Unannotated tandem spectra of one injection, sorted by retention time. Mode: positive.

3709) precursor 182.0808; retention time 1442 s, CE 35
ABUNDANT [33-100%]: 164.972
LESS ABUNDANT [8-33%]: 136.005

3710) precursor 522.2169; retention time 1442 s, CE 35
ABUNDANT [33-100%]: 182.089
LESS ABUNDANT [8-33%]: 165.027 390.229
LOW ABUNDANCE [0-8%]: 228.027 314.163 325.208 336.206 337.023 360.222 372.289 503.909

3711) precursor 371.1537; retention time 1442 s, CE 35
ABUNDANT [33-100%]: 209.002 353.015
LESS ABUNDANT [8-33%]: 132.055 132.967 203.014 236.991 238.950 281.140 324.695 327.168 328.181 334.958 351.017
LOW ABUNDANCE [0-8%]: 162.991 167.131 181.847 182.913 192.055 259.033 342.805 354.042 359.189

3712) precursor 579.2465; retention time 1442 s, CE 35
ABUNDANT [33-100%]: 351.074 371.081 393.832 430.979 432.098 492.090 514.720 532.751 561.228
LESS ABUNDANT [8-33%]: 209.002 314.101 325.390 367.116 381.178 399.365 408.767 412.995 415.375 421.241 444.884 474.222 551.777

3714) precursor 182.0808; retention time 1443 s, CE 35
ABUNDANT [33-100%]: 164.977
LESS ABUNDANT [8-33%]: 135.982

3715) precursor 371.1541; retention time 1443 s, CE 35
ABUNDANT [33-100%]: 209.105 352.967
LESS ABUNDANT [8-33%]: 132.110 162.990 182.099 192.022 203.067 238.868 325.119 327.299 335.016 351.200 354.264 355.171 362.722 364.745
LOW ABUNDANCE [0-8%]: 133.075 281.206 294.925 304.970 307.026 323.264

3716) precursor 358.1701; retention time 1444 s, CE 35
ABUNDANT [33-100%]: 150.974 294.867 340.757
LESS ABUNDANT [8-33%]: 258.911 313.047 339.923
LOW ABUNDANCE [0-8%]: 109.999 114.935 133.015 162.858 178.010 178.999 196.173 209.111 243.151 257.873 276.881 311.209 312.191 314.287 317.025 323.094

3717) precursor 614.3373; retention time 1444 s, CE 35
ABUNDANT [33-100%]: 485.402 524.339 552.356 553.632 596.308
LESS ABUNDANT [8-33%]: 301.107 331.853 356.055 406.255 434.415 435.681 438.222 452.494 484.219 493.014 496.476 506.017 508.809 570.279 578.066 594.299 597.157

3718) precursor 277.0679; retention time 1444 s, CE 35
ABUNDANT [33-100%]: 235.175 259.162
LESS ABUNDANT [8-33%]: 177.031 231.033 248.310 249.002 258.261
LOW ABUNDANCE [0-8%]: 159.001 199.157 204.959 211.078 214.960 217.105 217.907 218.995 221.101 236.068 240.122 241.188 254.008 262.226 267.734

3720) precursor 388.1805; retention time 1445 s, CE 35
ABUNDANT [33-100%]: 208.837 325.091 370.663
LESS ABUNDANT [8-33%]: 162.954 226.044
LOW ABUNDANCE [0-8%]: 127.066 145.032 164.902 182.021 238.879 251.123 251.993 271.100 281.840 291.834 296.860 342.651 361.108 368.214 369.328 369.937 379.139

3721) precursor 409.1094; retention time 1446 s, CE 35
ABUNDANT [33-100%]: 211.117 290.970 333.973 391.060
LESS ABUNDANT [8-33%]: 212.134 231.146 245.120 246.161 247.218 277.127 363.099 363.994 365.379 390.418 392.144 399.839
LOW ABUNDANCE [0-8%]: 181.152 204.162 289.098 347.172 379.018 393.414

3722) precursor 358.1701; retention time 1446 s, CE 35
ABUNDANT [33-100%]: 151.088 295.013
LESS ABUNDANT [8-33%]: 258.941 294.293 313.042
LOW ABUNDANCE [0-8%]: 110.089 114.976 129.992 132.823 162.824 177.933 179.193 195.998 208.980 226.194 228.999 241.174 258.109 268.159 269.916 314.331 339.241

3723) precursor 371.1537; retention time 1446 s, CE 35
ABUNDANT [33-100%]: 209.190 239.039 353.267
LESS ABUNDANT [8-33%]: 132.094 133.032 182.072 192.069 203.088 251.240 258.826 295.010 325.028 327.285 328.082 334.867 335.670 350.940 355.201
LOW ABUNDANCE [0-8%]: 163.060 183.224 240.953 361.812

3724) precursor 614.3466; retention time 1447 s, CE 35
ABUNDANT [33-100%]: 304.271 355.155 384.090 466.159 481.243 485.282 568.144 578.167 596.335 598.617 599.411
LESS ABUNDANT [8-33%]: 405.910 414.288 427.361 452.543 478.245 482.260 484.515 498.890 515.303 524.491 539.679

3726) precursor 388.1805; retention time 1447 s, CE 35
ABUNDANT [33-100%]: 208.882 325.105
LESS ABUNDANT [8-33%]: 144.932 163.019 182.019 208.263 226.131
LOW ABUNDANCE [0-8%]: 127.086 175.077 180.043 238.252 251.236 252.169 288.081 322.839 342.172 344.219 346.978 365.075 369.729 379.340 381.654

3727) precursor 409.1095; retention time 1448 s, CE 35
ABUNDANT [33-100%]: 291.080 334.142 391.234
LESS ABUNDANT [8-33%]: 181.020 204.219 211.084 212.030 246.084 364.088 390.149 392.246 402.945
LOW ABUNDANCE [0-8%]: 231.144 252.081 277.239 288.149 304.376 305.320 321.079 370.875 379.264 386.311

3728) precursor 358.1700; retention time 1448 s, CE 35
ABUNDANT [33-100%]: 151.002 295.027 340.893
LESS ABUNDANT [8-33%]: 110.073 208.895 258.945 294.340 312.900 340.293
LOW ABUNDANCE [0-8%]: 114.907 132.995 162.968 178.038 196.111 226.110 258.175 272.193 290.934 304.681 314.068 323.129 339.270

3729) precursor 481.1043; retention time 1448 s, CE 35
ABUNDANT [33-100%]: 352.111
LESS ABUNDANT [8-33%]: 463.205
LOW ABUNDANCE [0-8%]: 231.083 305.226 334.096 335.099

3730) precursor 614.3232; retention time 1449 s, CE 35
ABUNDANT [33-100%]: 327.373 383.126 485.299 493.279 507.765 531.648 550.029 568.426 570.141 596.188 599.722
LESS ABUNDANT [8-33%]: 348.252 364.212 432.833 436.018 449.913 477.146 480.164 484.007 490.862 555.230 571.411

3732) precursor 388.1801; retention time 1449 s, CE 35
ABUNDANT [33-100%]: 208.904 325.010 370.658
LESS ABUNDANT [8-33%]: 162.974 226.093 252.048 259.224 379.031
LOW ABUNDANCE [0-8%]: 145.010 175.186 182.095 219.783 238.925 301.132 323.761 334.988 351.155 353.006 359.671 364.728 368.261 373.429

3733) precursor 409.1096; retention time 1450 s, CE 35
ABUNDANT [33-100%]: 211.066 334.021 390.975
LESS ABUNDANT [8-33%]: 212.159 230.912 245.953 247.025 291.033 306.195 318.095 359.337 363.134 365.325 399.147
LOW ABUNDANCE [0-8%]: 204.077 305.309 320.243 321.105 345.408 364.322 373.029 392.211

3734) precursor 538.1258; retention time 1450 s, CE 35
ABUNDANT [33-100%]: 334.016 335.142 409.088 410.095
LESS ABUNDANT [8-33%]: 306.039 520.236 521.229
LOW ABUNDANCE [0-8%]: 180.996 231.120 232.204 288.271 307.068 317.124 318.137 475.254

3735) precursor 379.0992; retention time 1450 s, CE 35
ABUNDANT [33-100%]: 181.079 361.140 369.197
LESS ABUNDANT [8-33%]: 137.037 181.850 200.188 231.096 247.024 260.969 277.030 278.791 289.037 290.292 306.814 313.107 332.111 333.143 334.154 335.326 343.006 370.249
LOW ABUNDANCE [0-8%]: 290.994

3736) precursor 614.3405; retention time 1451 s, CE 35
ABUNDANT [33-100%]: 355.084 411.492 493.391 523.980 529.662 595.363 596.545 605.315
LESS ABUNDANT [8-33%]: 289.193 320.174 348.099 356.204 410.318 444.319 452.035 485.085 498.440 516.276 553.863 554.921 569.964 571.255

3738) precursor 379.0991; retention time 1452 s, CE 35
ABUNDANT [33-100%]: 361.078
LESS ABUNDANT [8-33%]: 137.110 180.987 216.071 247.145 261.089 270.837 278.870 289.042 297.180 329.824 333.007 343.203 344.307 349.286 358.351 360.381 362.040 369.296 370.265
LOW ABUNDANCE [0-8%]: 144.936 258.841

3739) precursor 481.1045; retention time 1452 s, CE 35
ABUNDANT [33-100%]: 352.067
LOW ABUNDANCE [0-8%]: 199.035 305.219 334.053 335.106 463.150

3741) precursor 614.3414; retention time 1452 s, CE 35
ABUNDANT [33-100%]: 274.285 332.088 433.233 438.310 451.256 466.133 481.852 533.276 554.243 564.565 570.315 596.157 597.556
LESS ABUNDANT [8-33%]: 232.065 323.001 356.308 432.127 450.457 462.106 478.339 523.586 552.032

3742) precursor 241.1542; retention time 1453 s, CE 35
ABUNDANT [33-100%]: 196.067
LESS ABUNDANT [8-33%]: 83.991 128.131 144.077
LOW ABUNDANCE [0-8%]: 70.059 98.130 100.094 126.044 151.994 158.081 168.081 213.205 223.128

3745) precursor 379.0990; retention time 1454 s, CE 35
ABUNDANT [33-100%]: 180.862 361.183
LESS ABUNDANT [8-33%]: 137.004 215.871 247.047 261.026 265.113 272.698 288.821 289.828 291.123 314.349 333.051 335.174 343.035 360.364
LOW ABUNDANCE [0-8%]: 231.042 275.136 317.121 324.986 325.941 334.013

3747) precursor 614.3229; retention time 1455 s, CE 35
ABUNDANT [33-100%]: 364.270 480.567 485.168 530.466 537.963 547.655 555.053 568.029 596.227 597.312
LESS ABUNDANT [8-33%]: 266.107 321.247 348.919 363.221 381.023 394.959 400.428 404.151 444.335 451.215 455.654 580.212

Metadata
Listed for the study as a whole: Petroselinum crispum, blank sample
Acquired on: LTQ-FT (Thermo Fisher Scientific)
This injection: treatment: cultivation shelf grown; organism: Petroselinum crispum; cultivar: Paramount; tissue: shoot
Title: LC-MS analysis of parsley
